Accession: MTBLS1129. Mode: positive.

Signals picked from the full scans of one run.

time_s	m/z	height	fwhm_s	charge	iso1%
481	718.573	5.2e3	48	-	-
481	700.523	4.7e3	21	-	-
481	638.452	3.4e3	11	1	37
481	863.510	3.0e3	30	-	-
481	513.217	2.1e3	3	-	-
481	333.278	1.6e4	3	1	22
481	760.868	1.2e4	18	-	-
481	377.241	1.2e4	3	1	21
481	389.197	1.1e4	2	1	22
481	542.358	6.8e3	3	1	27
481	772.614	3.7e3	53	-	-
481	383.278	3.5e3	11	-	-
481	284.910	2.3e3	3	-	-
481	496.376	1.1e4	3	1	23
481	518.356	6.6e3	4	1	25
481	770.612	3.9e3	6	-	-
481	714.529	3.1e3	2	-	-
482	422.301	4.7e3	6	1	23
482	740.550	3.9e3	4	-	-
482	913.528	2.4e3	17	1	54
482	229.142	6.3e3	8	-	-
482	799.543	5.7e3	37	1	24
482	236.073	4.4e3	2	-	-
482	360.323	2.2e3	6	-	-
483	217.107	6.1e3	5	-	-
483	670.510	2.6e3	2	-	-
483	538.424	1.7e4	4	1	26
483	560.408	1.2e4	5	1	29
483	280.098	3.1e3	3	-	-
484	559.391	2.2e3	5	-	-
484	229.139	5.9e3	3	-	-
484	883.501	2.5e3	25	-	-
485	796.518	6.4e3	22	-	-
485	220.026	3.2e3	3	-	-
485	564.437	3.1e3	4	-	-
485	739.517	2.6e3	3	-	-
486	372.291	6.0e3	6	1	21
486	794.595	5.6e3	29	-	-
486	395.219	1.5e4	3	1	19
486	740.551	5.9e3	3	-	-
486	236.073	4.6e3	5	-	-
486	466.533	3.8e3	4	-	-
487	540.534	1.4e4	3	1	32
487	763.608	3.0e3	52	-	-
487	271.158	2.2e3	3	-	-
488	343.285	2.4e3	18	-	-
488	748.525	1.0e4	24	1	49
488	546.394	3.2e3	4	1	31
488	722.508	3.6e3	40	-	-
489	794.588	8.2e3	4	-	-
489	339.287	5.8e3	3	1	22
489	822.529	3.4e3	19	-	-
489	743.562	3.3e3	8	-	-
489	437.190	3.2e3	8	-	-
489	738.527	2.9e3	5	-	-
489	364.264	2.5e3	15	-	-
489	283.265	2.2e3	2	-	-
489	854.566	1.6e4	11	1	39
489	380.208	1.4e4	3	1	21
489	790.565	1.3e4	12	1	34
489	796.586	1.2e4	3	-	-
489	740.550	1.2e4	2	-	-
489	265.253	1.1e4	3	1	19
489	339.183	9.1e3	3	-	-
489	770.503	9.1e3	15	1	44
489	814.569	8.8e3	3	1	30
489	848.540	8.5e3	4	1	32
489	856.579	8.5e3	16	1	33
489	846.529	7.7e3	4	1	34
489	876.568	7.6e3	3	1	45
489	741.534	7.6e3	34	-	-
489	816.586	7.1e3	4	1	31
489	301.076	6.0e3	16	1	20
489	666.478	5.5e3	40	1	48
489	820.520	5.4e3	25	-	-
489	783.074	5.1e3	2	-	-
489	872.534	5.0e3	3	-	-
489	750.540	4.5e3	34	1	50
489	824.553	4.3e3	38	-	-
489	670.422	3.6e3	10	1	24
489	739.526	3.3e3	4	-	-
489	327.227	3.2e3	3	-	-
489	341.174	2.8e3	3	-	-
489	795.511	2.7e3	15	-	-
489	729.585	2.7e3	37	-	-
489	793.558	2.7e3	3	-	-
489	495.246	2.5e3	5	-	-
489	745.483	2.5e3	2	-	-
489	721.472	2.5e3	4	-	-
489	599.503	2.4e3	14	-	-
489	808.872	2.4e3	2	-	-
489	838.568	2.4e3	4	-	-
489	597.341	2.2e3	11	1	31
489	818.600	2.2e3	15	-	-
489	725.831	2.1e3	2	-	-
489	812.557	1.2e4	4	1	33
489	792.583	9.0e3	11	-	-
489	749.521	4.6e3	3	-	-
489	896.534	3.6e3	4	1	51
489	341.180	3.0e3	4	-	-
489	719.460	2.2e3	5	1	36
489	553.318	2.1e3	5	-	-
490	713.445	4.6e3	11	-	-
490	437.196	3.5e3	13	-	-
490	266.254	2.3e3	2	-	-
490	217.104	4.8e3	4	-	-
491	194.154	1.3e4	122	-	-
491	742.569	7.0e3	27	-	-
491	560.417	2.6e3	2	-	-
492	400.304	3.7e3	69	-	-
492	788.610	1.6e4	18	-	-
492	364.257	2.3e3	4	-	-
492	365.301	2.2e3	3	-	-
492	158.154	2.6e3	113	-	-
492	414.270	2.5e3	19	-	-
493	731.539	7.1e3	12	-	-
493	293.283	5.9e3	3	1	22
493	744.580	1.0e4	15	-	-
493	354.285	6.2e3	67	-	-
493	421.233	2.2e3	30	-	-
493	383.203	7.9e3	22	-	-
493	681.575	3.5e3	3	1	51
494	451.317	1.2e4	2	1	23
494	824.549	2.2e3	6	-	-
494	361.233	1.0e4	40	-	-
494	651.565	4.6e3	3	1	41
494	579.423	2.5e3	4	2	56
495	280.098	3.3e3	3	-	-
495	230.141	2.5e3	32	-	-
495	428.335	5.5e3	26	-	-
496	516.391	3.3e3	8	-	-
496	189.113	2.8e3	86	-	-
496	719.627	9.4e3	3	1	44
496	271.151	2.3e3	14	-	-
497	516.385	3.3e3	5	-	-
497	512.502	2.5e3	4	1	36
497	319.298	4.3e3	3	-	-
497	399.249	2.3e3	37	-	-
499	494.564	9.5e3	3	1	29
499	560.418	2.5e3	12	-	-
499	236.070	5.1e3	14	-	-
499	728.583	5.0e3	22	-	-
499	766.546	7.3e3	13	-	-
500	915.542	2.9e3	17	-	-
500	767.549	3.0e3	17	-	-
501	406.263	5.2e3	28	-	-
501	640.588	2.4e3	3	1	38
501	372.292	7.4e3	4	-	-
501	247.167	5.0e3	55	-	-
501	445.331	3.0e3	3	-	-
502	242.285	2.2e3	5	-	-
502	516.382	2.9e3	3	-	-
502	792.568	2.7e3	5	-	-
502	429.316	3.6e3	3	1	22
502	312.090	3.4e3	4	-	-
503	236.070	5.2e3	3	-	-
503	610.577	3.9e3	3	1	42
503	770.588	2.9e3	10	-	-
503	744.568	8.9e3	17	-	-
503	355.069	3.4e3	3	1	30
503	633.149	8.1e3	2	1	53
503	706.590	5.7e3	36	-	-
503	371.099	3.7e3	2	1	32
504	898.552	3.0e3	25	-	-
504	677.558	2.5e3	12	-	-
504	713.447	2.4e3	7	-	-
504	516.391	2.7e3	6	-	-
505	229.139	7.2e3	6	-	-
505	284.292	2.5e3	2	-	-
506	745.576	2.9e3	7	-	-
507	718.545	3.7e3	11	-	-
507	776.588	7.2e3	3	1	27
507	217.107	6.2e3	7	-	-
508	166.105	4.6e3	10	-	-
509	217.104	6.5e3	5	-	-
509	737.515	6.0e3	4	1	49
509	415.335	3.2e3	2	1	31
509	568.380	3.1e3	3	1	34
509	693.489	1.1e4	4	1	34
510	593.398	4.2e3	3	1	35
510	672.538	2.1e3	4	1	31
510	284.297	1.4e4	2	-	-
510	332.334	1.2e4	3	-	-
510	280.099	7.4e3	3	-	-
510	366.375	4.3e3	1	-	-
510	393.220	3.8e3	3	-	-
511	236.073	5.1e3	17	-	-
511	721.644	3.1e3	5	1	43
511	685.436	1.4e4	11	1	39
511	441.355	1.2e4	4	1	26
511	229.139	7.4e3	9	-	-
511	427.304	6.3e3	81	-	-
511	872.538	5.5e3	16	-	-
511	471.333	4.7e3	74	-	-
511	607.395	4.0e3	5	1	44
511	628.515	3.5e3	4	1	45
511	516.390	3.1e3	10	-	-
511	821.528	2.4e3	18	-	-
511	584.487	5.7e3	4	1	39
511	419.373	3.0e3	3	-	-
512	522.595	1.4e4	4	1	39
512	606.438	9.9e3	5	-	-
512	473.362	9.0e3	5	-	-
512	512.429	7.6e3	4	1	31
512	540.461	5.2e3	4	1	31
512	149.081	4.2e3	58	-	-
512	468.405	2.3e3	3	-	-
512	383.278	3.9e3	3	-	-
512	740.528	2.9e3	6	-	-
512	271.151	2.8e3	5	-	-
512	889.527	5.4e3	18	1	47
512	397.329	3.9e3	3	1	28
512	873.544	2.6e3	20	-	-
513	745.594	2.9e3	4	-	-
513	794.599	2.5e3	6	-	-
514	229.142	7.9e3	9	-	-
514	467.371	3.3e3	3	-	-
515	423.344	4.2e3	3	1	21
515	271.154	2.2e3	2	-	-
515	165.112	3.2e3	107	-	-
515	217.107	6.8e3	2	-	-
516	149.023	1.3e4	4	-	-
516	429.239	6.5e3	3	1	25
516	357.136	6.4e3	112	-	-
516	166.106	5.0e3	9	-	-
516	167.033	3.6e3	5	-	-
516	121.028	3.6e3	3	-	-
516	689.550	4.7e3	5	1	46
516	638.608	3.4e3	4	-	-
517	242.282	2.1e3	22	-	-
517	793.593	2.9e3	14	-	-
518	689.557	5.4e3	8	-	-
519	792.587	7.7e3	14	-	-
519	383.204	3.9e3	30	-	-
519	711.542	3.1e3	6	1	39
519	794.596	2.5e3	9	-	-
520	814.570	6.3e3	7	1	40
520	425.215	5.6e3	61	1	24
520	713.445	2.4e3	23	1	39
520	788.556	1.7e4	7	1	41
520	481.284	4.6e3	3	1	31
520	403.239	4.5e3	3	1	28
520	459.302	1.1e4	3	1	30
520	504.361	3.9e3	3	-	-
520	230.141	2.7e3	24	-	-
520	306.131	2.1e3	18	1	25
521	270.282	2.6e3	5	-	-
521	280.095	2.3e3	3	-	-
522	236.073	4.2e3	12	-	-
523	472.358	2.2e3	3	-	-
524	217.107	6.2e3	5	-	-
525	282.277	3.8e3	3	1	22
525	626.395	2.4e3	15	-	-
526	303.303	9.1e3	3	1	22
526	268.261	2.9e3	3	-	-
526	240.232	2.3e3	2	-	-
526	226.215	2.1e3	2	-	-
526	268.268	3.0e3	3	-	-
526	270.279	2.7e3	3	-	-
526	248.055	4.0e3	146	-	-
527	550.628	9.4e3	4	1	33
529	756.540	4.0e3	2	-	-
529	270.282	2.2e3	3	-	-
530	312.325	1.3e4	4	1	21
531	229.139	6.4e3	4	-	-
531	217.104	6.0e3	2	-	-
532	441.297	6.8e3	8	-	-
532	419.315	4.7e3	5	1	26
532	147.933	3.9e3	3	-	-
532	166.103	4.6e3	33	-	-
533	230.141	2.1e3	9	-	-
533	229.142	6.2e3	6	-	-
535	560.500	9.5e3	6	1	36
537	217.107	5.7e3	2	-	-
537	664.468	2.8e3	3	-	-
538	226.157	2.4e3	5	-	-
540	284.298	1.4e4	1	-	-
540	310.313	6.2e3	2	-	-
540	280.099	5.7e3	1	-	-
540	393.216	5.3e3	1	-	-
540	132.054	3.3e3	2	-	-
540	264.270	2.9e3	1	-	-
540	382.316	2.7e3	3	-	-
541	706.536	5.7e3	16	1	40
541	147.931	4.7e3	104	-	-
541	354.286	2.9e3	18	-	-
541	728.520	2.3e3	15	-	-
542	229.142	6.7e3	14	-	-
542	270.275	2.7e3	2	-	-
542	664.464	2.8e3	11	-	-
545	149.931	5.2e3	105	-	-
547	236.073	3.4e3	11	-	-
547	270.279	2.7e3	5	-	-
550	217.107	5.9e3	3	-	-
551	794.607	3.1e3	23	1	44
553	270.279	3.2e3	5	-	-
554	236.070	3.0e3	2	1	17
555	102.091	2.4e3	33	-	-
556	229.142	7.5e3	4	-	-
558	366.370	5.8e3	3	-	-
559	768.587	3.9e3	23	1	45
559	790.564	2.3e3	21	1	36
560	664.456	2.3e3	3	-	-
560	217.104	6.9e3	3	-	-
560	236.073	3.7e3	10	-	-
561	340.358	2.2e3	4	1	23
564	229.139	7.5e3	17	-	-
567	137.107	3.2e3	140	-	-
567	664.456	2.4e3	3	-	-
568	166.106	5.1e3	10	-	-
568	236.073	3.7e3	4	-	-
569	229.142	7.9e3	2	-	-
570	284.298	1.4e4	2	-	-
570	280.099	7.6e3	2	-	-
570	312.329	7.2e3	2	-	-
570	141.002	6.9e3	1	-	-
570	310.313	5.0e3	1	-	-
570	393.211	4.5e3	2	-	-
570	167.995	4.2e3	1	-	-
570	316.933	4.1e3	2	-	-
570	382.314	2.1e3	2	-	-
571	185.114	5.4e3	126	-	-
571	338.340	3.0e3	6	-	-
571	734.566	2.3e3	8	1	34
571	236.070	4.3e3	10	1	15
571	756.543	2.1e3	38	-	-
572	229.142	8.5e3	2	-	-
572	217.104	8.1e3	13	-	-
572	166.103	5.1e3	8	-	-
574	569.366	5.8e3	4	1	29
575	338.343	2.5e3	21	-	-
576	217.107	8.4e3	3	-	-
576	230.144	2.1e3	3	-	-
577	217.104	8.2e3	2	-	-
578	746.577	2.1e3	3	-	-
580	768.568	2.8e3	7	-	-
581	230.141	2.2e3	11	-	-
582	147.931	2.8e3	12	-	-
583	746.571	2.6e3	11	-	-
583	217.104	8.2e3	4	-	-
584	754.536	4.1e3	14	-	-
584	166.108	5.1e3	2	-	-
585	217.107	8.9e3	2	-	-
585	684.203	2.2e3	7	1	63
586	220.026	4.6e3	6	-	-
587	217.104	8.4e3	3	-	-
588	147.933	2.5e3	2	-	-
590	217.104	8.9e3	2	-	-
590	832.580	1.3e4	26	1	46
590	220.026	4.9e3	3	-	-
594	416.364	4.5e3	4	1	27
594	746.578	2.1e3	5	-	-
595	738.548	6.6e3	5	-	-
596	229.139	8.4e3	3	-	-
596	739.550	2.5e3	5	1	56
597	123.091	1.0e4	140	-	-
600	217.104	9.5e3	7	-	-
600	209.204	1.7e4	2	-	-
600	338.345	7.6e3	3	-	-
600	393.214	7.0e3	2	-	-
600	310.312	5.4e3	2	-	-
600	280.097	5.0e3	2	-	-
600	132.055	4.6e3	2	-	-
600	167.995	4.2e3	2	-	-
600	382.316	3.0e3	2	-	-
600	376.209	2.1e3	2	-	-
601	767.574	2.2e3	9	-	-
601	136.021	4.4e3	170	-	-
601	768.571	2.9e3	5	-	-
601	229.142	9.0e3	6	-	-
601	444.329	3.8e3	39	1	30
602	532.385	9.3e3	42	-	-
602	744.589	4.9e3	37	-	-
602	109.076	4.8e3	145	-	-
602	338.340	2.6e3	18	-	-
602	125.084	1.8e4	145	-	-
602	766.569	4.6e3	32	-	-
602	664.464	3.1e3	7	-	-
602	162.102	3.0e3	174	-	-
602	669.416	3.0e3	63	-	-
602	834.591	2.8e3	24	-	-
602	770.605	2.4e3	12	-	-
602	756.542	2.2e3	5	1	30
602	110.071	5.1e3	145	-	-
602	245.099	2.3e3	24	-	-
602	745.594	2.3e3	32	-	-
603	220.023	5.4e3	136	-	-
604	725.555	6.3e3	43	-	-
604	641.511	5.1e3	7	-	-
604	754.536	3.8e3	21	-	-
604	812.609	2.5e3	38	1	26
604	768.575	2.3e3	12	-	-
604	339.288	2.5e3	10	-	-
604	664.468	3.0e3	3	-	-
604	235.043	2.8e3	129	-	-
605	642.515	2.3e3	7	-	-
605	876.568	3.2e3	19	-	-
606	230.141	2.3e3	4	-	-
606	806.566	3.4e3	14	-	-
606	722.553	2.6e3	5	1	42
